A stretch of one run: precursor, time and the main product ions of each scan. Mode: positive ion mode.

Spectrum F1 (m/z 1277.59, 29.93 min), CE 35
mass <- c(985.32, 1097.77)
RelativeIntensity <- c(100, 56)

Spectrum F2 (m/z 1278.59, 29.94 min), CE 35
mass <- c(1251.43)
RelativeIntensity <- c(100)

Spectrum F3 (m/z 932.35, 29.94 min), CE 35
mass <- c(560.33, 695.03, 799.86, 837.51, 855.76, 857.25, 860.85, 862.28, 865.61, 884.80, 892.16, 896.54, 898.63, 899.30)
RelativeIntensity <- c(14, 12, 35, 34, 17, 13, 100, 23, 28, 26, 16, 17, 95, 27)

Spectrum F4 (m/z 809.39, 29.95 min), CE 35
mass <- c(569.06, 603.13, 679.05, 680.08, 681.05, 697.39, 704.18, 735.58, 763.35, 780.29, 781.39, 783.28, 791.35, 792.19)
RelativeIntensity <- c(10, 16, 14, 39, 19, 13, 21, 13, 11, 100, 65, 19, 47, 14)

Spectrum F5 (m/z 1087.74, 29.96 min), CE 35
mass <- c(629.51, 790.14, 804.31, 813.75, 823.17, 837.96, 860.71, 892.56, 908.28, 917.79, 962.25, 985.78, 1014.54, 1069.56)
RelativeIntensity <- c(22, 47, 45, 25, 28, 30, 100, 50, 25, 25, 22, 33, 23, 33)

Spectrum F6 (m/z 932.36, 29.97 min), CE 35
mass <- c(649.82, 747.93, 766.76, 794.77, 838.08, 851.63, 856.02, 861.00, 862.11, 880.15, 884.34, 896.65, 898.71, 899.53)
RelativeIntensity <- c(12, 14, 20, 27, 13, 15, 13, 50, 22, 22, 14, 32, 100, 26)

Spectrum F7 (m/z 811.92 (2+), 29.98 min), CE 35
mass <- c(666.12, 666.84, 679.74, 680.63, 681.51, 723.08, 736.62, 737.43, 788.96, 794.02, 1067.52, 1165.47, 1166.52, 1223.50)
RelativeIntensity <- c(7, 12, 7, 59, 8, 14, 31, 100, 23, 12, 7, 13, 19, 8)

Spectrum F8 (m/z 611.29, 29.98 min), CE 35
mass <- c(195.13, 366.31, 367.24, 369.16, 370.13, 397.24, 398.19, 399.20, 437.21, 438.24, 448.18, 449.15, 450.16, 579.29)
RelativeIntensity <- c(13, 8, 12, 9, 8, 34, 67, 87, 9, 15, 24, 66, 100, 39)

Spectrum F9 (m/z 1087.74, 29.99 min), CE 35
mass <- c(756.91, 766.37, 799.50, 800.16, 830.02, 860.55, 861.22, 898.83, 917.92, 985.34, 1014.76, 1028.62, 1039.89, 1067.57)
RelativeIntensity <- c(21, 20, 47, 24, 25, 76, 70, 100, 19, 21, 26, 33, 27, 25)

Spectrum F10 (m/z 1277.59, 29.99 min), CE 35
mass <- c(803.19, 1114.95)
RelativeIntensity <- c(80, 100)

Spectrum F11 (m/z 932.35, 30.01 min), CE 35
mass <- c(575.22, 747.87, 784.70, 799.95, 815.90, 837.87, 860.75, 861.42, 885.34, 897.26, 898.80, 912.38, 913.95, 917.47)
RelativeIntensity <- c(11, 18, 13, 25, 10, 25, 23, 18, 11, 10, 100, 10, 12, 37)

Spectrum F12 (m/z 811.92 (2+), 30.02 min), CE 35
mass <- c(666.67, 680.56, 681.42, 723.22, 728.46, 736.78, 737.53, 788.84, 794.02, 1066.45, 1067.47, 1165.47, 1166.59, 1223.62)
RelativeIntensity <- c(15, 68, 8, 19, 6, 55, 100, 21, 10, 6, 5, 11, 20, 8)

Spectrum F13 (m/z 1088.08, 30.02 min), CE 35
mass <- c(766.97, 823.28, 828.25, 837.19, 860.80, 861.46, 865.61, 898.68, 899.41, 917.76, 970.48, 979.67, 1019.41, 1052.90)
RelativeIntensity <- c(41, 29, 25, 22, 41, 93, 49, 100, 50, 39, 27, 20, 18, 36)

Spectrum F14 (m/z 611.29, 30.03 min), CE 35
mass <- c(195.26, 196.18, 367.18, 369.29, 370.23, 397.19, 398.21, 399.23, 437.18, 438.18, 448.19, 449.21, 450.20, 579.29)
RelativeIntensity <- c(15, 9, 8, 9, 8, 32, 65, 80, 11, 11, 23, 71, 100, 32)

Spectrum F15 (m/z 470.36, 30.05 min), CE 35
mass <- c(309.27, 330.77, 349.24, 351.35, 377.01, 381.73, 388.56, 389.73, 398.11, 412.69, 418.64, 424.32, 452.38, 453.08)
RelativeIntensity <- c(27, 45, 29, 35, 28, 64, 50, 42, 33, 39, 26, 34, 100, 65)

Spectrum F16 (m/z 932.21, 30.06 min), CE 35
mass <- c(747.67, 799.67, 805.35, 827.57, 828.52, 837.37, 860.52, 861.39, 862.13, 880.03, 884.67, 896.86, 898.48, 899.36)
RelativeIntensity <- c(15, 21, 16, 15, 19, 38, 48, 38, 22, 18, 33, 29, 100, 91)

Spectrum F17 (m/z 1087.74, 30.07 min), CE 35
mass <- c(758.03, 766.67, 784.57, 799.80, 851.60, 861.06, 898.42, 899.03, 917.63, 937.29, 980.10, 1003.17, 1062.84, 1071.00)
RelativeIntensity <- c(23, 24, 20, 47, 28, 41, 24, 100, 23, 27, 21, 24, 34, 21)

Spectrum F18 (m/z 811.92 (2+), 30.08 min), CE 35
mass <- c(666.12, 666.84, 680.13, 680.93, 723.27, 728.54, 736.68, 737.33, 737.97, 788.88, 794.07, 1165.57, 1166.55, 1223.57)
RelativeIntensity <- c(9, 11, 27, 57, 21, 8, 41, 100, 26, 21, 14, 10, 19, 10)

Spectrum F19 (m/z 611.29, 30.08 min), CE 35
mass <- c(195.15, 196.21, 366.26, 367.29, 397.27, 398.24, 399.22, 437.20, 438.22, 448.36, 449.21, 450.16, 578.24, 579.20)
RelativeIntensity <- c(14, 12, 9, 13, 36, 64, 79, 12, 11, 20, 69, 100, 8, 35)

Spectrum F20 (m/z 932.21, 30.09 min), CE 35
mass <- c(369.29, 432.88, 489.12, 709.98, 730.57, 770.29, 837.12, 837.89, 843.88, 884.33, 914.30)
RelativeIntensity <- c(55, 32, 96, 64, 50, 100, 42, 64, 40, 37, 20)

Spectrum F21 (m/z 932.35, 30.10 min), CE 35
mass <- c(683.52, 709.09, 745.92, 751.52, 782.23, 799.36, 808.42, 816.50, 828.04, 860.87, 874.65, 898.83, 899.93, 917.94)
RelativeIntensity <- c(15, 18, 16, 14, 21, 27, 27, 15, 24, 54, 15, 100, 19, 14)

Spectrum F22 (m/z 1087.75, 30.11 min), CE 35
mass <- c(727.19, 757.11, 793.53, 799.52, 808.47, 828.09, 837.24, 845.05, 846.64, 917.71, 950.51, 1021.72, 1028.67, 1070.67)
RelativeIntensity <- c(37, 47, 39, 52, 46, 82, 79, 41, 38, 98, 36, 63, 100, 44)

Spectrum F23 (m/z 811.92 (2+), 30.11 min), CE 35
mass <- c(666.71, 680.19, 680.94, 723.34, 728.01, 736.66, 737.44, 788.98, 794.41, 1066.45, 1164.53, 1165.45, 1166.56, 1223.52)
RelativeIntensity <- c(11, 26, 53, 15, 7, 34, 100, 28, 8, 7, 7, 14, 15, 9)

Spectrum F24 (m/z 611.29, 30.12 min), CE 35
mass <- c(195.09, 366.33, 367.31, 370.19, 397.25, 398.21, 399.19, 437.19, 438.14, 448.18, 449.19, 450.16, 578.55, 579.27)
RelativeIntensity <- c(9, 10, 8, 7, 42, 58, 74, 10, 12, 22, 77, 100, 8, 43)

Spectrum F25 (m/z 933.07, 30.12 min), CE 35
mass <- c(747.73, 767.60, 799.92, 828.04, 837.54, 855.71, 860.40, 861.33, 862.11, 896.80, 897.67, 898.61, 899.26, 918.03)
RelativeIntensity <- c(11, 13, 45, 17, 31, 16, 18, 41, 18, 12, 12, 46, 100, 16)

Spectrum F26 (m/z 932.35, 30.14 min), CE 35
mass <- c(351.42, 489.22, 530.41, 727.71, 756.96, 799.49, 800.17, 860.65, 880.18, 884.68, 889.38, 898.57, 899.52, 911.94)
RelativeIntensity <- c(12, 21, 9, 25, 29, 49, 10, 9, 9, 21, 17, 100, 24, 12)

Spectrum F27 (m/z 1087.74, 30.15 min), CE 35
mass <- c(471.12, 765.97, 803.69, 812.84, 823.53, 855.32, 860.89, 879.26, 898.86, 905.37, 917.83, 1028.53, 1035.67, 1072.26)
RelativeIntensity <- c(21, 30, 26, 23, 23, 33, 74, 31, 100, 55, 31, 29, 29, 22)

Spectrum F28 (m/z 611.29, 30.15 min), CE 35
mass <- c(195.11, 365.20, 366.19, 367.12, 369.20, 397.20, 398.20, 399.22, 437.16, 438.21, 448.29, 449.22, 450.17, 579.36)
RelativeIntensity <- c(16, 9, 9, 11, 8, 37, 63, 76, 10, 13, 31, 79, 100, 43)

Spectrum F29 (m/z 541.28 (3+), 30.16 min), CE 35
mass <- c(491.31, 497.79, 509.67, 525.62, 679.97, 736.50)
RelativeIntensity <- c(12, 4, 7, 4, 6, 100)

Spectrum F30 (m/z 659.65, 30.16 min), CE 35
mass <- c(271.18, 313.07, 325.20, 331.23, 345.18, 491.94, 496.10, 497.15, 516.12, 517.05, 520.02, 534.09, 627.01, 641.16)
RelativeIntensity <- c(32, 16, 7, 9, 22, 10, 14, 9, 10, 11, 8, 29, 29, 100)

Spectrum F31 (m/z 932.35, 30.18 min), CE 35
mass <- c(714.39, 726.59, 799.44, 823.58, 831.09, 837.28, 845.98, 860.90, 861.92, 880.12, 889.38, 890.26, 898.60, 899.43)
RelativeIntensity <- c(12, 19, 34, 10, 17, 25, 14, 100, 17, 12, 19, 15, 31, 10)

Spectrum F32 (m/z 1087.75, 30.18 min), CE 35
mass <- c(785.27, 837.58, 851.46, 855.33, 860.77, 879.79, 898.56, 917.50, 920.02, 1042.06, 1047.03, 1048.36, 1052.79, 1068.33)
RelativeIntensity <- c(16, 20, 20, 26, 45, 25, 100, 50, 19, 36, 21, 14, 38, 24)

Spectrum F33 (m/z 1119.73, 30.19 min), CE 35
mass <- c(490.96, 763.07, 782.30, 792.34, 992.80, 1097.67)
RelativeIntensity <- c(19, 55, 15, 20, 33, 100)

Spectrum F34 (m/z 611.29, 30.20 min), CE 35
mass <- c(195.14, 196.16, 366.11, 367.26, 397.22, 398.32, 399.34, 437.15, 438.26, 448.28, 449.26, 450.19, 578.57, 579.34)
RelativeIntensity <- c(13, 9, 10, 10, 49, 95, 83, 12, 15, 32, 92, 100, 10, 38)

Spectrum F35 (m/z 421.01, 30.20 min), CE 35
mass <- c(191.79, 266.45, 290.70, 337.54, 352.89, 361.08, 363.13, 367.24, 368.96, 370.83, 374.29, 383.60, 398.30, 403.17)
RelativeIntensity <- c(24, 37, 24, 57, 100, 27, 28, 32, 33, 28, 27, 24, 29, 90)

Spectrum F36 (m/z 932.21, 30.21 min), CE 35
mass <- c(602.89, 646.34, 739.12, 814.21, 831.89, 836.76, 861.24, 880.55, 894.82, 896.82, 897.64, 899.08, 912.17, 917.52)
RelativeIntensity <- c(27, 56, 39, 62, 40, 40, 56, 43, 44, 82, 80, 100, 32, 25)

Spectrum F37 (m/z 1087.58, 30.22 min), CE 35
mass <- c(678.38, 721.74, 756.31, 766.39, 790.19, 804.36, 837.52, 851.75, 854.44, 886.48, 898.24, 898.84, 905.63, 917.54)
RelativeIntensity <- c(24, 27, 39, 24, 45, 51, 42, 24, 27, 23, 100, 74, 30, 47)

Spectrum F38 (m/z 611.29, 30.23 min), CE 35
mass <- c(195.12, 196.19, 236.26, 366.21, 367.19, 397.20, 398.18, 399.16, 437.15, 438.19, 448.24, 449.16, 450.12, 579.26)
RelativeIntensity <- c(12, 8, 7, 11, 9, 36, 61, 77, 11, 11, 24, 70, 100, 44)

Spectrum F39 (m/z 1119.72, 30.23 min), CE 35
mass <- c(368.16, 410.47, 637.34, 644.24, 646.38, 741.59, 799.80, 1040.96, 1101.08)
RelativeIntensity <- c(11, 52, 18, 16, 18, 24, 100, 36, 47)

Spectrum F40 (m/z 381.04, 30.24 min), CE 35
mass <- c(312.00, 312.97)
RelativeIntensity <- c(32, 100)

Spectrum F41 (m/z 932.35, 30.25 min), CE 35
mass <- c(471.24, 738.67, 747.53, 748.37, 766.44, 799.77, 800.79, 804.88, 823.55, 827.97, 860.49, 861.22, 898.86, 918.16)
RelativeIntensity <- c(17, 16, 41, 23, 21, 26, 22, 17, 18, 24, 53, 53, 100, 26)

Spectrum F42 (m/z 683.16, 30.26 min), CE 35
mass <- c(323.12, 361.19)
RelativeIntensity <- c(6, 100)

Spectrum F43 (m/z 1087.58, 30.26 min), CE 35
mass <- c(839.46, 847.32, 847.99, 861.17, 862.03, 884.14, 898.54, 964.79, 970.13, 994.08, 1025.22, 1028.29, 1046.26, 1069.68)
RelativeIntensity <- c(33, 24, 35, 90, 28, 88, 100, 24, 29, 32, 40, 32, 38, 37)

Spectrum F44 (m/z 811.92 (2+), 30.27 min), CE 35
mass <- c(666.00, 666.91, 680.16, 680.95, 723.46, 728.70, 736.65, 737.44, 788.95, 794.07, 1067.53, 1164.48, 1165.55, 1166.54)
RelativeIntensity <- c(12, 12, 24, 45, 14, 7, 29, 100, 23, 9, 7, 6, 13, 12)

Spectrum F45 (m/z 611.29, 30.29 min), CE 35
mass <- c(195.14, 366.15, 367.15, 369.22, 397.22, 398.20, 399.18, 437.21, 438.23, 448.23, 449.24, 450.17, 578.38, 579.25)
RelativeIntensity <- c(15, 12, 11, 10, 47, 82, 85, 12, 11, 27, 84, 100, 10, 41)

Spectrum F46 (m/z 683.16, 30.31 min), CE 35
mass <- c(323.12, 328.12, 346.15, 361.13)
RelativeIntensity <- c(6, 3, 3, 100)

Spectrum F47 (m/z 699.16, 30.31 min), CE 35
mass <- c(260.06, 289.11, 313.97, 331.03, 332.13, 334.97, 347.10, 353.07)
RelativeIntensity <- c(10, 3, 5, 7, 4, 3, 100, 10)

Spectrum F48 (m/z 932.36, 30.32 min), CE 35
mass <- c(332.03, 470.87, 652.35, 760.80, 766.33, 837.57, 838.59, 840.17, 846.09, 851.93, 855.78, 861.02, 861.62, 898.81)
RelativeIntensity <- c(22, 22, 37, 24, 26, 52, 29, 43, 28, 23, 71, 81, 56, 100)

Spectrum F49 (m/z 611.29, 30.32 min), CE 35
mass <- c(195.21, 366.28, 367.24, 369.18, 370.30, 397.19, 398.22, 399.23, 437.12, 438.21, 448.15, 449.15, 450.14, 579.28)
RelativeIntensity <- c(14, 10, 12, 10, 10, 33, 71, 87, 9, 14, 24, 76, 100, 39)

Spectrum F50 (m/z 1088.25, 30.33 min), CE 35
mass <- c(766.35, 790.82, 799.93, 823.79, 828.46, 861.14, 862.03, 884.78, 898.51, 917.93, 982.14, 1028.89, 1038.57, 1052.70)
RelativeIntensity <- c(31, 27, 22, 28, 57, 97, 42, 25, 100, 62, 33, 25, 23, 28)

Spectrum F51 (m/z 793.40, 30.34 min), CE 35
mass <- c(253.28, 380.39, 514.75, 517.13, 605.25, 610.48, 615.03, 616.98, 655.30, 702.68, 743.14, 747.62, 774.02, 775.32)
RelativeIntensity <- c(43, 38, 75, 46, 39, 100, 42, 45, 34, 36, 92, 80, 79, 99)

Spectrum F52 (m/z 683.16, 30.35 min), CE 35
mass <- c(323.05, 328.15, 346.14, 361.09)
RelativeIntensity <- c(7, 3, 4, 100)

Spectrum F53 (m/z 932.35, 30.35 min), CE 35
mass <- c(332.31, 372.35, 512.40, 529.99, 703.31, 747.43, 765.97, 768.47, 802.81, 865.47, 866.27, 896.57, 898.31, 914.53)
RelativeIntensity <- c(42, 11, 10, 9, 9, 100, 51, 61, 45, 30, 68, 11, 68, 30)

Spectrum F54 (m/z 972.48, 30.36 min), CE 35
mass <- c(361.87, 393.27, 439.02, 439.64, 532.27, 542.85, 553.22, 592.17, 614.33, 741.83, 791.14, 810.35, 923.41, 928.38)
RelativeIntensity <- c(28, 35, 41, 100, 22, 7, 11, 26, 20, 14, 6, 82, 14, 12)

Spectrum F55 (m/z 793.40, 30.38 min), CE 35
mass <- c(284.69, 360.03, 366.86, 505.56, 519.25, 679.64, 684.22, 715.14, 750.53, 752.34, 757.37, 762.24, 763.37, 774.92)
RelativeIntensity <- c(39, 54, 46, 34, 57, 37, 38, 31, 58, 57, 43, 53, 100, 57)

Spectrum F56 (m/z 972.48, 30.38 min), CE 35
mass <- c(329.45, 393.59, 438.84, 439.45, 746.44, 774.13, 775.25, 810.28, 833.80)
RelativeIntensity <- c(6, 57, 76, 100, 19, 47, 56, 28, 7)

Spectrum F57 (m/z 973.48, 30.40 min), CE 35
mass <- c(341.63, 393.58, 438.59, 439.30, 440.32, 604.45, 609.44, 678.69, 685.13, 687.34, 688.57, 743.06, 855.43, 885.47)
RelativeIntensity <- c(44, 11, 27, 32, 100, 10, 13, 43, 19, 30, 29, 30, 55, 27)

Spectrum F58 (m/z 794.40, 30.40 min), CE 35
mass <- c(368.12, 401.42, 478.57, 728.50, 731.88, 732.74, 735.01, 751.57, 758.31, 772.65, 774.63, 776.39, 781.43, 783.64)
RelativeIntensity <- c(7, 11, 11, 15, 34, 23, 20, 18, 11, 43, 100, 7, 8, 31)

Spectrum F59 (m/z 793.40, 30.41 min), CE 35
mass <- c(385.46, 476.09, 496.47, 553.93, 597.37, 614.05, 617.06, 622.45, 634.64, 671.56, 680.41, 761.25, 769.62, 774.00)
RelativeIntensity <- c(11, 10, 10, 33, 21, 15, 18, 41, 11, 29, 8, 11, 58, 100)

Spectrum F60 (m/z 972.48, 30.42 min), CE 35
mass <- c(283.15, 335.86, 358.31, 365.63, 393.37, 439.14, 648.33, 699.26, 732.74, 755.97, 791.56, 792.36, 873.63, 874.85)
RelativeIntensity <- c(11, 32, 14, 17, 36, 100, 20, 26, 24, 30, 17, 35, 22, 14)

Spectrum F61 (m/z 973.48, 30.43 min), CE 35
mass <- c(421.68, 438.64, 439.33, 440.39, 548.75, 562.07, 619.84, 660.45, 675.61, 707.51, 734.46, 767.29, 811.26, 916.86)
RelativeIntensity <- c(13, 30, 38, 100, 17, 61, 13, 55, 52, 17, 7, 10, 20, 7)

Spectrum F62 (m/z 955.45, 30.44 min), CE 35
mass <- c(834.08)
RelativeIntensity <- c(100)

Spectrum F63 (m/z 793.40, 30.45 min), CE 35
mass <- c(341.75, 441.29, 531.62, 571.81, 619.26, 677.72, 679.31, 727.50, 746.19, 750.40, 770.78, 772.92, 774.10, 775.41)
RelativeIntensity <- c(16, 25, 16, 39, 46, 15, 31, 19, 33, 80, 100, 75, 30, 37)

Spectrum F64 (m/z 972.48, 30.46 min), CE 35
mass <- c(393.34, 420.84, 437.65, 439.26, 444.53, 548.21, 792.91, 810.31)
RelativeIntensity <- c(22, 6, 6, 100, 4, 5, 4, 9)

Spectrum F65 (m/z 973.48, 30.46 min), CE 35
mass <- c(394.37, 422.52, 439.26, 532.79, 555.07, 635.04, 650.77, 686.02, 718.41, 742.24, 842.55, 847.52, 867.00, 955.64)
RelativeIntensity <- c(18, 19, 94, 27, 16, 34, 47, 30, 39, 100, 61, 22, 71, 43)

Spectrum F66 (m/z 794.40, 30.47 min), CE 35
mass <- c(234.21, 329.11, 544.65, 579.37, 603.11, 667.30, 683.83, 688.32, 689.60, 736.40, 748.34, 775.81, 776.64, 780.14)
RelativeIntensity <- c(30, 26, 62, 28, 27, 38, 46, 100, 40, 73, 37, 55, 26, 91)

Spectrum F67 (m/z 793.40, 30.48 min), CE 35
mass <- c(319.33, 320.37, 439.25, 528.16, 571.04, 598.46, 644.13, 694.80, 735.68, 747.02, 760.99, 772.52, 774.97, 784.41)
RelativeIntensity <- c(20, 31, 43, 40, 18, 35, 29, 20, 24, 26, 35, 100, 45, 13)

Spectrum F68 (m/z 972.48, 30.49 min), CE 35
mass <- c(393.57, 439.20, 613.30, 723.57, 820.79, 941.64)
RelativeIntensity <- c(12, 100, 13, 4, 10, 9)

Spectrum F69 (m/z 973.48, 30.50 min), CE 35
mass <- c(394.39, 403.10, 439.28, 440.21, 514.82, 601.87, 620.29, 671.35, 685.00, 732.81, 747.05, 812.82, 817.69, 900.33)
RelativeIntensity <- c(45, 13, 67, 100, 18, 12, 18, 14, 17, 30, 23, 20, 29, 15)

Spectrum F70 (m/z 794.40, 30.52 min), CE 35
mass <- c(360.19, 488.42, 610.50, 618.30, 654.65, 671.10, 698.21, 707.63, 719.36, 737.16, 762.09, 764.89, 775.29, 776.37)
RelativeIntensity <- c(20, 31, 24, 18, 23, 23, 79, 21, 51, 13, 100, 71, 15, 24)

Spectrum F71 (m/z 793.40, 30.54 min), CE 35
mass <- c(288.93, 319.42, 580.64, 613.08, 704.03, 705.43, 711.35, 735.40, 750.60, 753.78, 754.48, 764.79, 774.49, 776.30)
RelativeIntensity <- c(8, 28, 8, 27, 10, 16, 14, 10, 67, 61, 14, 35, 100, 25)

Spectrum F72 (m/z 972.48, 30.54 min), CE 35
mass <- c(289.02, 332.40, 336.32, 439.26, 569.37, 611.22, 643.12, 679.45, 792.21, 803.17, 810.11, 817.41, 823.56, 944.95)
RelativeIntensity <- c(10, 5, 18, 100, 5, 7, 17, 10, 6, 10, 4, 7, 19, 11)

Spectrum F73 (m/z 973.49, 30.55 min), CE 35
mass <- c(374.25, 422.56, 438.99, 440.39, 503.30, 568.15, 664.36, 672.30, 686.02, 746.58, 767.32, 810.16, 811.18, 842.80)
RelativeIntensity <- c(30, 35, 100, 64, 56, 33, 23, 25, 46, 32, 51, 31, 18, 55)

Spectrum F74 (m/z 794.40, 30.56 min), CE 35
mass <- c(279.36, 351.96, 579.21, 581.96, 612.30, 632.10, 679.93, 743.82, 747.41, 750.88, 774.66, 776.71)
RelativeIntensity <- c(10, 3, 4, 7, 5, 12, 7, 23, 62, 33, 100, 36)

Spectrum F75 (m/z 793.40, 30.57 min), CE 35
mass <- c(361.01, 391.44, 477.21, 536.22, 542.80, 556.56, 595.43, 603.42, 680.44, 701.63, 720.64, 757.34, 777.11, 779.32)
RelativeIntensity <- c(28, 28, 48, 23, 35, 62, 72, 54, 54, 33, 66, 38, 100, 100)

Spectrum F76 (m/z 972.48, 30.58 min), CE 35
mass <- c(393.48, 439.26, 459.58, 471.00, 675.29, 747.02, 775.11, 800.39, 810.57, 954.43)
RelativeIntensity <- c(4, 100, 10, 6, 12, 15, 17, 9, 4, 18)

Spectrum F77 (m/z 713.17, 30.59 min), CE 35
mass <- c(260.12, 328.09, 331.10, 346.13, 353.02, 361.10)
RelativeIntensity <- c(3, 5, 3, 3, 8, 100)

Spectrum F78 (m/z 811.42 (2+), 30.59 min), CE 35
mass <- c(666.21, 680.22, 680.94, 722.87, 728.09, 736.92, 788.31, 788.97, 793.59, 1065.43, 1066.48, 1164.51, 1165.49, 1222.47)
RelativeIntensity <- c(12, 40, 11, 12, 5, 100, 13, 7, 11, 4, 5, 6, 18, 6)

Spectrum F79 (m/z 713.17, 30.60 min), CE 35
mass <- c(260.10, 328.08, 331.13, 353.09, 361.14)
RelativeIntensity <- c(3, 4, 3, 8, 100)

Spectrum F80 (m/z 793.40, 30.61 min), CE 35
mass <- c(342.15, 359.21, 362.25, 524.34, 551.41, 567.58, 631.35, 663.25, 704.35, 712.43, 719.09, 761.61, 764.37, 765.05)
RelativeIntensity <- c(25, 10, 13, 32, 22, 42, 16, 10, 69, 31, 11, 100, 57, 14)

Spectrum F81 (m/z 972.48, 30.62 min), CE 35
mass <- c(393.40, 439.28, 543.49, 582.99, 760.39, 775.28, 794.33)
RelativeIntensity <- c(8, 100, 7, 5, 4, 6, 15)

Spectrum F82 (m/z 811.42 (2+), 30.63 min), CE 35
mass <- c(666.15, 680.22, 680.93, 722.72, 728.19, 736.90, 788.32, 788.92, 793.71, 1066.43, 1164.47, 1165.49, 1166.57, 1222.54)
RelativeIntensity <- c(10, 53, 17, 12, 6, 100, 14, 7, 9, 5, 8, 16, 6, 6)

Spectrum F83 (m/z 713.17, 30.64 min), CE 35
mass <- c(260.11, 328.10, 331.09, 346.18, 353.09, 361.07)
RelativeIntensity <- c(5, 5, 3, 3, 8, 100)

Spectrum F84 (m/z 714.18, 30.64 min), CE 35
mass <- c(260.07, 328.06, 329.03, 331.12, 332.21, 346.11, 347.15, 353.08, 354.14, 361.07, 362.06)
RelativeIntensity <- c(4, 4, 4, 4, 4, 5, 3, 9, 7, 91, 100)

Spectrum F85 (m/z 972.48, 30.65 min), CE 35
mass <- c(338.91, 439.25, 543.30, 702.42, 747.65, 774.48, 782.66, 792.81)
RelativeIntensity <- c(4, 100, 15, 17, 4, 5, 23, 20)

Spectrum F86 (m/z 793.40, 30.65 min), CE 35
mass <- c(417.10, 478.45, 520.46, 585.15, 598.02, 601.45, 623.37, 631.04, 673.12, 732.91, 747.40, 748.31, 761.21, 775.71)
RelativeIntensity <- c(40, 40, 42, 32, 44, 46, 65, 27, 24, 20, 56, 53, 19, 100)

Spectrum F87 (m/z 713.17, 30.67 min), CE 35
mass <- c(260.07, 328.13, 331.14, 353.04, 361.13)
RelativeIntensity <- c(4, 4, 3, 10, 100)

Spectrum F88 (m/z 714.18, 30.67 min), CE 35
mass <- c(260.12, 261.08, 328.06, 329.05, 331.08, 332.14, 345.14, 346.10, 347.19, 352.99, 354.17, 361.08, 362.13)
RelativeIntensity <- c(5, 4, 5, 5, 5, 3, 3, 7, 3, 9, 7, 92, 100)

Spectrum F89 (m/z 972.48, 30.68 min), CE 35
mass <- c(315.50, 439.24, 570.82, 671.49, 798.30, 810.16, 839.51, 843.91, 859.42, 901.35, 947.65, 951.57, 957.20, 958.62)
RelativeIntensity <- c(33, 67, 21, 8, 9, 7, 16, 7, 40, 14, 26, 100, 6, 14)

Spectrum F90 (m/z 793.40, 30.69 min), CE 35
mass <- c(474.10, 555.65, 617.66, 669.06, 679.75, 681.41, 718.94, 723.10, 739.00, 747.34, 771.10, 774.56, 775.56, 776.89)
RelativeIntensity <- c(7, 92, 10, 94, 100, 10, 26, 30, 39, 42, 45, 52, 11, 78)

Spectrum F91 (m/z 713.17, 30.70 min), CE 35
mass <- c(260.09, 328.04, 331.12, 346.11, 353.07, 361.12)
RelativeIntensity <- c(4, 4, 3, 3, 7, 100)

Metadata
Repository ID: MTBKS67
